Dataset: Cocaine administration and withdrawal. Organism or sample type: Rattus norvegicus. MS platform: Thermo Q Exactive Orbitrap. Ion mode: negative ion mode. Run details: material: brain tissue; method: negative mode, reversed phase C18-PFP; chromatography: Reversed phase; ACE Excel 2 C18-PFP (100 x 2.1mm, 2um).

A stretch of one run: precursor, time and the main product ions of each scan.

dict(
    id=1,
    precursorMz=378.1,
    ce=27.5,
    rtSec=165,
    mzs=[362.0,361.0,335.2,334.0],
    intensities=[7,79,10,100]
)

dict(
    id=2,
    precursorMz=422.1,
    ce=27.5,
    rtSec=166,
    mzs=[406.2,405.2,378.1],
    intensities=[12,100,12]
)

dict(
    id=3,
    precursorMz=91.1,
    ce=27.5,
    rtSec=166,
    mzs=[91.0,89.0,71.0,59.0],
    intensities=[100,6,8,6]
)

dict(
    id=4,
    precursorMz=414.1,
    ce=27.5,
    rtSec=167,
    mzs=[397.1,396.1,355.1,338.1],
    intensities=[5,6,100,34]
)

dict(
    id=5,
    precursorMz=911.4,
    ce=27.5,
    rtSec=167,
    mzs=[901.7,894.1,893.3,892.4,887.7,886.8,868.4,867.4,823.3],
    intensities=[17,5,7,4,5,11,40,100,12]
)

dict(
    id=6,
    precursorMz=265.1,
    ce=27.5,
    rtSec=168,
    mzs=[250.0,237.1,224.1,223.1,206.1,194.0,193.0,192.3,191.1,179.0,178.1,173.2,172.0,160.0],
    intensities=[18,60,10,65,11,24,100,8,14,8,15,7,11,13]
)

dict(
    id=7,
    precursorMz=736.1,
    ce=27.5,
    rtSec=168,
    mzs=[514.2,424.3],
    intensities=[100,6]
)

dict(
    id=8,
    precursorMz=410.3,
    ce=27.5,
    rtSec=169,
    mzs=[393.3,392.1,390.8,367.1,366.2,365.3,331.1,282.2,281.0,264.0,263.1,219.3,145.9,128.0],
    intensities=[26,100,5,5,16,10,8,19,95,12,41,9,4,23]
)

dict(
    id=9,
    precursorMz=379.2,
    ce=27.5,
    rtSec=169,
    mzs=[335.1,334.2,218.1,217.0],
    intensities=[4,5,6,100]
)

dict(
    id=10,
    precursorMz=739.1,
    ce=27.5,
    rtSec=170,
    mzs=[729.9,722.0,721.2,717.0,711.4,710.4,709.0,708.2,699.9,699.1,666.5,646.1,515.3,359.2],
    intensities=[52,16,96,15,5,9,13,100,4,22,8,13,6,6]
)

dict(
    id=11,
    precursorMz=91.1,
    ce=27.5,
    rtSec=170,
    mzs=[90.9,89.0,70.9,59.0],
    intensities=[100,5,7,6]
)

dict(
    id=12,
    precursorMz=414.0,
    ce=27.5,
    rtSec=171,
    mzs=[397.1,396.1,355.1,338.1],
    intensities=[6,8,100,41]
)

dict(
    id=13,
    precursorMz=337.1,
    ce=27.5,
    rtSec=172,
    mzs=[294.2,293.1,258.3,257.2,256.2,96.9],
    intensities=[12,4,12,100,10,14]
)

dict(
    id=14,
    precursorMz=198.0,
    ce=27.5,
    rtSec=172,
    mzs=[181.1],
    intensities=[100]
)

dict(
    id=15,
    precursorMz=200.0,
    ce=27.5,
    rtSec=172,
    mzs=[183.0,182.0],
    intensities=[100,22]
)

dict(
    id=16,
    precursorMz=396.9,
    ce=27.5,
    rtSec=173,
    mzs=[198.1],
    intensities=[100]
)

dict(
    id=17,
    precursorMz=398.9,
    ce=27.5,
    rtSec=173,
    mzs=[200.1,199.0,198.0],
    intensities=[23,75,100]
)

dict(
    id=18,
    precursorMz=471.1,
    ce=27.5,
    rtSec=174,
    mzs=[454.1,453.2,436.1,398.1],
    intensities=[100,44,7,6]
)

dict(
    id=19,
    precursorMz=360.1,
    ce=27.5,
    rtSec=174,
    mzs=[342.0,312.0,300.0,270.0,198.0],
    intensities=[4,55,5,100,24]
)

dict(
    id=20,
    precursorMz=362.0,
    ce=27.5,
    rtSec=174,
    mzs=[344.1,314.0,313.1,312.2,302.1,272.0,271.1,270.1,200.0,199.0,198.0],
    intensities=[5,61,36,5,6,100,57,17,22,8,7]
)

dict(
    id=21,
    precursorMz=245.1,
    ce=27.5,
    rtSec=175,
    mzs=[201.1],
    intensities=[100]
)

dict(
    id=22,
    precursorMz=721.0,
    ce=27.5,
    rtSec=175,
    mzs=[360.0,312.1,270.0],
    intensities=[100,10,25]
)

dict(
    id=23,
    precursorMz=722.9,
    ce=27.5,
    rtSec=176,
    mzs=[361.0,360.0,312.0,271.0,270.0],
    intensities=[28,100,12,6,22]
)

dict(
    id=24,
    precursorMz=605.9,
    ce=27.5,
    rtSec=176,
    mzs=[360.0,312.1,270.0,198.0],
    intensities=[100,6,17,11]
)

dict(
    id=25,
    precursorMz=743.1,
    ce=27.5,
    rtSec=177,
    mzs=[654.1,653.0,582.1,581.1,563.1,491.1,419.2,380.1,360.1,292.0,270.1],
    intensities=[6,100,5,61,14,8,4,5,7,6,8]
)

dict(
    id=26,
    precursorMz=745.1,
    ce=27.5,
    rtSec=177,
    mzs=[655.2,654.4,653.5,583.1,582.1,581.2,565.1,564.3,546.3,493.0,492.3,486.2,384.2,360.1],
    intensities=[100,62,14,51,23,9,16,6,5,8,5,7,8,7]
)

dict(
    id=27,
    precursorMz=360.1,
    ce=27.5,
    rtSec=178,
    mzs=[342.0,324.1,312.0,300.1,270.0,197.9],
    intensities=[7,7,36,6,100,21]
)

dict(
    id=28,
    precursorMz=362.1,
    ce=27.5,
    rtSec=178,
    mzs=[344.0,342.9,326.1,325.0,314.1,313.1,302.1,272.1,271.1,270.0,200.1,199.0,198.0],
    intensities=[8,6,9,5,44,21,5,100,55,14,23,7,6]
)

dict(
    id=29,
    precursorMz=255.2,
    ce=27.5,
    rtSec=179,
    mzs=[255.2,241.1,240.0,213.1,212.1,211.2],
    intensities=[8,14,100,4,26,9]
)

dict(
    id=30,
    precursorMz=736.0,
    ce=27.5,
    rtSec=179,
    mzs=[360.0,312.1,269.9],
    intensities=[100,6,22]
)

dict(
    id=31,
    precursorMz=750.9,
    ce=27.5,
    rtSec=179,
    mzs=[375.1,255.1],
    intensities=[100,36]
)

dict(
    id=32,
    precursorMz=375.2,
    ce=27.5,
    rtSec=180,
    mzs=[255.1],
    intensities=[100]
)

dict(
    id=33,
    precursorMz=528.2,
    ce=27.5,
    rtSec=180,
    mzs=[390.1,367.2,366.2,335.1,334.1],
    intensities=[7,15,100,6,35]
)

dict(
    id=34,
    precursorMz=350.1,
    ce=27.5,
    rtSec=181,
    mzs=[306.2],
    intensities=[100]
)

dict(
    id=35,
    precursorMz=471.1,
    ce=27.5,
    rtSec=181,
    mzs=[309.1,233.1],
    intensities=[100,5]
)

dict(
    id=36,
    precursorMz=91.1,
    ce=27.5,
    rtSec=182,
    mzs=[90.9,88.9,71.0,59.0],
    intensities=[100,5,10,7]
)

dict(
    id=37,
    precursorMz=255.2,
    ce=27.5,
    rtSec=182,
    mzs=[255.1,241.0,240.1,239.4,237.1,236.3,223.8,213.1,212.1,211.5,210.6,193.2,132.1,87.0],
    intensities=[32,19,98,14,46,7,9,6,100,10,11,8,5,8]
)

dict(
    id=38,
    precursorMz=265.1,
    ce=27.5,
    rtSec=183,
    mzs=[223.0,206.0,195.0,194.0],
    intensities=[5,13,10,100]
)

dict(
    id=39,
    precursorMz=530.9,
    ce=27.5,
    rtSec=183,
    mzs=[265.1],
    intensities=[100]
)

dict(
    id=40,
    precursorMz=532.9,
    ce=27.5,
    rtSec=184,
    mzs=[266.1,265.1],
    intensities=[17,100]
)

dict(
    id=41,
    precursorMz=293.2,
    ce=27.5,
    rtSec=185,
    mzs=[250.2,249.1],
    intensities=[8,100]
)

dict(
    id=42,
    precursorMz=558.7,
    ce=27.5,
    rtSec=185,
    mzs=[541.3,540.1,428.3,293.2],
    intensities=[5,4,4,100]
)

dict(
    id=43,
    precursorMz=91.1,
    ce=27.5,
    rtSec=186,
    mzs=[90.9,89.0,71.0,59.0],
    intensities=[100,3,6,4]
)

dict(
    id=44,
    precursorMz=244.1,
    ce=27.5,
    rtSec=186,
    mzs=[226.8],
    intensities=[100]
)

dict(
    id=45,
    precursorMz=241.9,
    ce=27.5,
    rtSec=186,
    mzs=[224.9],
    intensities=[100]
)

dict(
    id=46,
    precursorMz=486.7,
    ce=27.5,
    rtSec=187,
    mzs=[243.9,243.1,242.0,225.0],
    intensities=[79,24,100,6]
)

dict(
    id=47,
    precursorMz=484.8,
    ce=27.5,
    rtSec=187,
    mzs=[242.0,225.0],
    intensities=[100,4]
)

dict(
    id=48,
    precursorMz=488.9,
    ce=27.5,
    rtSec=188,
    mzs=[244.9,244.0,243.1,242.0,227.0],
    intensities=[24,100,28,23,7]
)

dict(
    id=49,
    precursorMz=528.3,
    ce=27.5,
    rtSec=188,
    mzs=[367.3,366.1,335.1,334.2],
    intensities=[14,100,5,29]
)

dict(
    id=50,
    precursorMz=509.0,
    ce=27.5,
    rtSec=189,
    mzs=[265.2,264.6,245.0,243.9,243.0,241.9,226.9,224.9],
    intensities=[17,5,10,84,14,100,14,11]
)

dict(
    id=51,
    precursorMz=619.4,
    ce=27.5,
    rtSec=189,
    mzs=[609.0,601.4,576.4,575.4,505.4,504.3,409.1,375.1,226.1,210.9,208.0],
    intensities=[4,5,31,100,5,9,9,7,21,10,16]
)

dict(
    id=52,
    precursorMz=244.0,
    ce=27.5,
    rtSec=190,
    mzs=[228.0,226.9,226.0],
    intensities=[8,100,14]
)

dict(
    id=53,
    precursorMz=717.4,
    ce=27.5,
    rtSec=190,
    mzs=[707.7,706.4,704.8,704.0,702.6,701.9,700.0,699.1,698.2,697.4,693.0,673.4,594.1,483.9],
    intensities=[7,98,15,21,40,100,24,19,25,38,10,12,8,15]
)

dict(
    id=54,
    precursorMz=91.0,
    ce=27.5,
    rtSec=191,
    mzs=[90.9,88.9,70.9,59.0],
    intensities=[100,3,7,5]
)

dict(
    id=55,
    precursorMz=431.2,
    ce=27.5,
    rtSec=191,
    mzs=[413.2,352.2,351.2,350.3,349.1,320.2,319.1,305.2,275.0,273.1,241.1],
    intensities=[5,23,100,13,50,14,67,10,12,7,4]
)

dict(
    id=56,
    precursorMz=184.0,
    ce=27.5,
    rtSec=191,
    mzs=[167.0,166.0,165.1,155.0,153.0,140.9,140.2,139.1,137.0,125.1,123.1,109.0,97.0,88.9],
    intensities=[15,17,100,8,17,12,9,80,10,9,11,25,13,41]
)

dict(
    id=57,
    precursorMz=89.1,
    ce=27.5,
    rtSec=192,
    mzs=[89.0,88.0],
    intensities=[100,7]
)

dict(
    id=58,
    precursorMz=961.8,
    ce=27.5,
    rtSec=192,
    mzs=[944.5,940.8,939.8,939.0,930.8,904.3,885.7,882.6,877.7,856.1,855.5,851.4,850.3,677.6],
    intensities=[7,34,100,5,10,15,5,13,16,5,5,6,5,18]
)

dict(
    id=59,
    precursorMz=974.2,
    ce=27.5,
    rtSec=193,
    mzs=[959.7,957.6,956.9,956.1,953.2,952.4,951.3,950.5,943.4,937.8,931.3,930.6,862.6,841.6],
    intensities=[20,6,21,28,100,73,33,13,10,22,13,9,10,7]
)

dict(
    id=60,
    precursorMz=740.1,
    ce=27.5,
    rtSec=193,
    mzs=[630.0,629.0],
    intensities=[8,100]
)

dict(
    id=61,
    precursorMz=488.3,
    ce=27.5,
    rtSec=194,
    mzs=[409.3,408.2,406.2,376.2],
    intensities=[24,100,11,7]
)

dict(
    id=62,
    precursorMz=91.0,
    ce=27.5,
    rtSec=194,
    mzs=[91.0,89.0,75.0,70.9,59.0],
    intensities=[100,4,1,9,7]
)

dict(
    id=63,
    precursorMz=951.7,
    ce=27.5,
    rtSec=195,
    mzs=[942.5,934.6,933.6,929.6,921.7,920.9,920.3,911.7,906.1,905.4,878.2,865.3,857.2,856.4],
    intensities=[14,56,100,10,19,21,24,8,18,15,43,9,40,27]
)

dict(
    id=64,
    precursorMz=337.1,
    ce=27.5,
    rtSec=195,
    mzs=[294.1,293.0],
    intensities=[4,100]
)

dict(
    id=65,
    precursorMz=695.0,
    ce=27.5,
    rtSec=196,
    mzs=[684.0,680.2,679.4,676.0,675.1,668.4,664.6,663.6,632.7,484.1,337.1],
    intensities=[19,29,100,4,29,27,5,7,8,5,4]
)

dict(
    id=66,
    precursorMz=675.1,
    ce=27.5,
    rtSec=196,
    mzs=[338.2,337.1,293.0,277.1],
    intensities=[9,100,34,9]
)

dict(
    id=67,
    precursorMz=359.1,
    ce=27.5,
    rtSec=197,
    mzs=[316.1,315.0,313.0],
    intensities=[15,100,6]
)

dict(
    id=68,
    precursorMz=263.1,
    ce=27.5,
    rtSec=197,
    mzs=[246.0,245.1,244.3,222.0,221.0],
    intensities=[9,54,7,12,100]
)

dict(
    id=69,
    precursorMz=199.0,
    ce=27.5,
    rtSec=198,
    mzs=[199.2,183.0,182.1,181.0,180.4,166.9,155.0,154.3,137.2,136.5,127.0,126.0,125.0],
    intensities=[42,11,12,92,12,13,13,8,4,5,100,33,16]
)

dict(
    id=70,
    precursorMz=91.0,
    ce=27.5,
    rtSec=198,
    mzs=[90.9,88.9,71.0,59.0],
    intensities=[100,3,7,4]
)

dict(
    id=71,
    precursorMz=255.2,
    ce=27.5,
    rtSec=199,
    mzs=[255.3,237.6,236.9,235.9,228.0,212.1,211.0,180.0,131.1,87.1,74.1],
    intensities=[7,4,11,4,4,14,100,14,7,4,8]
)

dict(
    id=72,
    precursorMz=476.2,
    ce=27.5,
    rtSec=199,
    mzs=[282.1,281.1],
    intensities=[10,100]
)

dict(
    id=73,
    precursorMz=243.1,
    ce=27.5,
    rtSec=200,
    mzs=[227.0,226.1,225.1,201.1,200.0,199.0,198.0,182.9,182.0,181.2,168.0,130.8],
    intensities=[14,14,100,4,41,32,5,9,5,30,5,4]
)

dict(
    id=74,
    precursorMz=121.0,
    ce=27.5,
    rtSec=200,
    mzs=[120.9,93.0,77.0],
    intensities=[100,1,4]
)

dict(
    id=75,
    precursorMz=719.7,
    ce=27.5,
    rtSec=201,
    mzs=[711.6,710.6,709.9,708.4,704.6,703.9,702.5,701.6,686.5,685.9,681.6,675.2,664.2,610.5],
    intensities=[9,100,90,25,13,6,8,11,7,14,9,15,16,9]
)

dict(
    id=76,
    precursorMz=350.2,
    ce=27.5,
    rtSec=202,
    mzs=[263.1,245.1,211.1],
    intensities=[100,23,11]
)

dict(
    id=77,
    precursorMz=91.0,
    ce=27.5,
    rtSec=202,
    mzs=[91.0,88.9,70.9,59.0],
    intensities=[100,4,11,5]
)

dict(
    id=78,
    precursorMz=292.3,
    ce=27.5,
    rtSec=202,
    mzs=[275.1,274.0,248.2,230.1,206.1,205.0,187.0,178.1,90.9],
    intensities=[7,58,4,18,9,100,10,25,5]
)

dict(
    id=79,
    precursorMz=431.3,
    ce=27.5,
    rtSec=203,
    mzs=[352.2,351.1,350.2,349.1,320.3,319.1,317.2,306.3,305.1,290.1,275.2,274.2,273.2,241.1],
    intensities=[19,76,29,100,14,77,12,8,45,8,24,9,24,12]
)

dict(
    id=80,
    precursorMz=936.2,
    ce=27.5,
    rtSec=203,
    mzs=[927.0,926.1,918.8,917.6,916.9,863.7,639.2,638.3,637.3,620.3,619.2,557.4,540.3,539.3],
    intensities=[7,100,5,25,15,6,5,20,46,5,21,6,15,50]
)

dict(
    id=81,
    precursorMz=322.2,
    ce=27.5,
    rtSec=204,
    mzs=[305.2,304.1,279.3,278.1,261.2,260.2,248.2,247.2,216.1,204.1,203.2,186.2,185.1],
    intensities=[16,94,12,67,7,35,4,27,5,25,100,4,10]
)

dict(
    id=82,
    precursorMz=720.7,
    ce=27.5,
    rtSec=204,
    mzs=[710.7,708.6,706.3,704.8,700.0,698.6,696.2,694.0,691.0,690.0,684.0,679.9,670.2,660.2],
    intensities=[31,44,13,100,50,26,8,17,8,23,13,9,8,7]
)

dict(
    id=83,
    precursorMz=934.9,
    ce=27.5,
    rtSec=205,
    mzs=[926.1,917.8,916.9,913.4,912.8,911.0,904.0,638.2,637.2,620.3,619.3,557.4,540.4,539.2],
    intensities=[18,29,31,24,7,6,7,31,100,11,60,11,28,95]
)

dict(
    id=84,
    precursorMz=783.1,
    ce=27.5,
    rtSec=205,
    mzs=[774.7,774.0,766.0,765.2,720.5,719.3],
    intensities=[63,100,7,28,4,11]
)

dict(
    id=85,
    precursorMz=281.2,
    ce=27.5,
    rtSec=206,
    mzs=[263.2],
    intensities=[100]
)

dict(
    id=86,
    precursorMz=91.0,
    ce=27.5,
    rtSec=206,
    mzs=[90.9,89.0,71.0,58.9],
    intensities=[100,3,6,4]
)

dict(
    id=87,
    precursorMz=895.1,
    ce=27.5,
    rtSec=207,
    mzs=[880.5,879.9,877.1,872.1,871.1,866.0,865.1,862.2,856.1,850.6,849.8,841.2,835.3],
    intensities=[42,80,13,15,100,9,92,9,28,15,14,6,4]
)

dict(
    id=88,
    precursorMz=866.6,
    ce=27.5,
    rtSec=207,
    mzs=[852.6,851.9,851.3,849.0,848.4,843.0,842.4,837.1,836.4,833.5,828.6,827.7,821.7,812.5],
    intensities=[9,72,100,7,9,65,67,60,71,5,5,34,31,5]
)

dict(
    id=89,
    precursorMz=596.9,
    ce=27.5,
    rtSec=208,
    mzs=[586.4,581.1,580.4,576.6,570.5,566.6],
    intensities=[74,10,28,100,9,16]
)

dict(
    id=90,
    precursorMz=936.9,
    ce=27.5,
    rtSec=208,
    mzs=[927.4,926.6,925.9,918.8,917.4,913.5,906.7,905.9,825.5],
    intensities=[4,5,5,12,5,8,10,100,7]
)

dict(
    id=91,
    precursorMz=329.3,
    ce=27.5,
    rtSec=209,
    mzs=[312.1,311.1,285.2,272.2,271.2,254.2,253.2],
    intensities=[8,37,4,15,100,4,5]
)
